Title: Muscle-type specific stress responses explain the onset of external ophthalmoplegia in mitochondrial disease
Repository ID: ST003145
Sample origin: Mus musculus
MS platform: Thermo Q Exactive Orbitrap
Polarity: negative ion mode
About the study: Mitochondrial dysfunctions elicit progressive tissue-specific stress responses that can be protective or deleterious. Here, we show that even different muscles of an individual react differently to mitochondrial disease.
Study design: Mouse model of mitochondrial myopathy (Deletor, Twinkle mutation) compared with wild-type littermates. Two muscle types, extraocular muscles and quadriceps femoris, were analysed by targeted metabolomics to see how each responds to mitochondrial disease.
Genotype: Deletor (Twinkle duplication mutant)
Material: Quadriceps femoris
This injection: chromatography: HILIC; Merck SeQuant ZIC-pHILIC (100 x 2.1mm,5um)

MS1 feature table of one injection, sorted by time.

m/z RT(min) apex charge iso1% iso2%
255.077 10.10 5.0e6 - - -
642.232 10.10 1.6e6 1 26 -
517.216 10.10 1.6e6 - - -
131.059 10.10 1.2e6 - - -
89.038 10.10 4.4e5 - - -
257.073 10.10 3.6e5 - - -
56.797 10.10 3.0e5 - - -
261.132 10.12 4.4e6 1 15 -
124.045 10.12 3.6e6 - - -
380.092 10.12 2.8e6 - - -
392.201 10.12 1.8e6 - - -
773.305 10.12 1.3e6 - - -
127.007 10.12 1.2e6 - - -
648.287 10.12 1.0e6 - - -
762.197 10.12 4.9e5 - - -
220.094 10.12 3.0e5 - - -
112.052 10.14 6.3e6 - - -
299.088 10.14 8.2e5 - - -
555.173 10.14 3.9e5 - - -
60.980 10.16 8.1e6 - - -
674.135 10.16 6.8e5 - - -
293.033 10.18 3.0e6 - - -
310.126 10.18 2.3e6 - - -
121.041 10.18 8.4e5 - - -
549.116 10.18 6.6e5 - - -
202.990 10.18 4.0e5 - - -
295.031 10.18 2.9e5 - - -
168.018 10.20 1.8e6 - - -
179.974 10.20 9.0e5 - - -
300.040 10.20 8.9e5 - - -
143.035 10.20 4.3e5 - - -
112.052 10.22 5.8e6 - - -
270.077 10.22 1.4e6 - - -
71.014 10.22 1.3e6 - - -
174.017 10.22 1.0e6 - - -
230.019 10.22 9.2e5 - - -
113.025 10.22 7.6e5 - - -
308.033 10.24 2.5e6 - - -
325.126 10.24 1.2e6 - - -
314.088 10.24 1.2e6 - - -
469.047 10.24 1.1e6 - - -
556.107 10.24 7.0e5 - - -
125.036 10.24 2.3e5 - - -
127.051 10.26 2.6e6 - - -
272.089 10.26 9.2e5 - - -
101.025 10.26 9.0e5 - - -
119.035 10.26 8.5e5 - - -
129.019 10.26 5.1e5 - - -
173.009 10.26 3.9e5 - - -
291.131 10.26 3.8e5 - - -
152.535 10.28 5.6e6 2 9 -
146.059 10.28 8.0e5 - - -
329.087 10.28 6.0e5 - - -
74.025 10.28 4.6e5 - - -
651.118 10.28 3.7e5 - - -
118.051 10.28 2.7e5 - - -
344.033 10.29 4.3e6 1 15 9
183.018 10.29 3.1e6 - - -
245.018 10.29 1.2e6 - - -
613.163 10.29 1.1e6 - - -
59.997 10.29 2.9e5 - - -
131.046 10.31 5.9e6 - - -
131.001 10.31 2.0e6 - - -
324.094 10.31 7.7e5 - - -
113.036 10.31 4.1e5 - - -
263.009 10.33 1.9e6 - - -
160.950 10.33 1.8e6 - - -
195.051 10.33 1.7e6 - - -
255.110 10.33 1.7e6 - - -
145.051 10.33 1.3e6 - - -
72.970 10.33 6.3e5 - - -
198.905 10.33 6.1e5 - - -
169.002 10.33 4.3e5 - - -
166.054 10.33 4.3e5 - - -
231.062 10.33 3.7e5 - - -
116.960 10.35 3.4e6 - - -
139.976 10.35 2.7e6 - - -
95.986 10.35 2.1e6 - - -
161.046 10.35 1.3e6 - - -
239.115 10.35 5.8e5 - - -
188.057 10.35 5.0e5 - - -
129.056 10.35 4.4e5 - - -
286.060 10.37 6.0e5 - - -
60.997 10.39 1.8e6 - - -
60.942 10.41 9.5e5 - - -
89.003 10.41 4.0e5 - - -
263.055 10.43 3.9e6 - - -
128.035 10.43 2.8e6 - - -
110.986 10.43 2.6e6 - - -
184.002 10.43 1.9e6 - - -
325.056 10.43 6.3e5 - - -
244.059 10.43 4.4e5 - - -
78.959 10.45 1.0e6 - - -
337.092 10.45 9.5e5 - - -
410.109 10.45 9.1e5 - - -
103.015 10.45 4.8e5 - - -
350.114 10.47 1.6e6 - - -
147.043 10.47 4.7e5 - - -
204.052 10.47 4.7e5 - - -
128.036 10.49 3.8e6 - - -
